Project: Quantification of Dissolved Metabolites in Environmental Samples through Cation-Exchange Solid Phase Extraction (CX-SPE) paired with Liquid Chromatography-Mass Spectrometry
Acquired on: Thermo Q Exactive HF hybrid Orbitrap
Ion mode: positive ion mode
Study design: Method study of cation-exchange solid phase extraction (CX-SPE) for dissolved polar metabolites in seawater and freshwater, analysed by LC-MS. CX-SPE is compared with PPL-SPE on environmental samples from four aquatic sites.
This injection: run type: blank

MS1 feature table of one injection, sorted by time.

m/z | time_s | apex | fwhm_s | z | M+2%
222.879 | 1243 | 2.3e4 | 194 | - | -
346.845 | 1243 | 2.0e4 | 118 | - | -
382.850 | 1248 | 1.5e4 | 109 | - | -
194.998 | 1250 | 1.5e4 | 61 | - | -
362.024 | 1251 | 3.8e4 | 171 | - | -
270.885 | 1252 | 1.1e5 | 221 | - | -
376.849 | 1252 | 3.6e4 | 117 | - | -
96.958 | 1252 | 2.5e4 | 165 | - | -
220.926 | 1252 | 1.6e4 | 222 | - | -
398.841 | 1253 | 2.0e4 | 122 | - | -
294.874 | 1253 | 1.7e4 | 112 | - | -
222.950 | 1255 | 1.4e4 | 167 | - | -
78.956 | 1257 | 4.4e4 | 387 | - | -
250.892 | 1258 | 5.0e4 | 201 | - | -
162.929 | 1258 | 3.4e4 | 182 | - | -
278.903 | 1258 | 3.2e4 | 381 | - | -
142.948 | 1258 | 2.6e4 | 241 | - | -
424.865 | 1258 | 2.1e4 | 118 | - | -
232.912 | 1258 | 1.8e4 | 119 | - | -
223.977 | 1258 | 1.5e4 | 77 | - | -
308.886 | 1261 | 1.8e4 | 107 | - | -
464.883 | 1264 | 1.8e4 | 80 | - | -
251.992 | 1264 | 1.5e4 | 68 | - | -
356.856 | 1264 | 1.5e4 | 137 | - | -
164.930 | 1265 | 4.1e4 | 217 | - | -
80.949 | 1269 | 5.3e4 | 381 | - | -
103.956 | 1269 | 1.5e4 | 228 | - | -
206.046 | 1270 | 1.5e4 | 18 | - | -
292.876 | 1272 | 4.4e4 | 156 | - | -
123.041 | 1272 | 2.6e4 | 293 | - | -
286.859 | 1272 | 2.3e4 | 177 | - | -
167.155 | 1272 | 1.8e4 | 91 | - | -
526.884 | 1275 | 2.0e4 | 116 | - | -
121.967 | 1276 | 2.2e4 | 72 | - | -
143.154 | 1276 | 1.9e4 | 113 | - | -
158.986 | 1277 | 1.6e4 | 180 | - | -
197.017 | 1278 | 1.7e4 | 65 | - | -
208.934 | 1280 | 3.2e4 | 153 | - | -
164.971 | 1281 | 1.9e4 | 85 | - | -
115.123 | 1282 | 3.0e4 | 122 | - | -
238.889 | 1282 | 1.5e4 | 78 | - | -
154.990 | 1283 | 2.0e4 | 47 | - | -
119.040 | 1284 | 2.2e4 | 80 | - | -
82.027 | 1284 | 1.7e4 | 70 | - | -
157.029 | 1285 | 1.8e4 | 121 | - | -
139.988 | 1286 | 4.9e4 | 156 | - | -
268.894 | 1286 | 3.3e4 | 77 | - | -
161.050 | 1286 | 3.0e4 | 97 | - | -
230.917 | 1287 | 5.1e4 | 117 | - | -
226.905 | 1287 | 3.9e4 | 184 | - | -
374.904 | 1287 | 1.7e4 | 115 | - | -
296.919 | 1288 | 5.4e4 | 190 | - | -
380.875 | 1288 | 3.7e4 | 96 | - | -
178.986 | 1288 | 3.5e4 | 99 | - | -
189.020 | 1288 | 2.5e4 | 539 | - | -
186.953 | 1288 | 2.0e4 | 97 | - | -
270.909 | 1288 | 1.8e4 | 105 | - | -
203.956 | 1288 | 1.8e4 | 186 | - | -
136.950 | 1288 | 1.8e4 | 141 | - | -
180.982 | 1288 | 1.7e4 | 78 | - | -
365.207 | 1288 | 1.5e4 | 33 | - | -
181.034 | 1289 | 9.7e4 | 230 | - | -
139.123 | 1289 | 6.3e4 | 100 | - | -
180.045 | 1289 | 5.0e4 | 274 | - | -
244.906 | 1289 | 2.5e4 | 160 | - | -
120.024 | 1289 | 2.4e4 | 79 | - | -
262.872 | 1289 | 1.9e4 | 119 | - | -
116.002 | 1289 | 1.8e4 | 91 | - | -
86.097 | 1291 | 3.9e4 | 6 | - | -
106.053 | 1291 | 2.2e4 | 33 | - | -
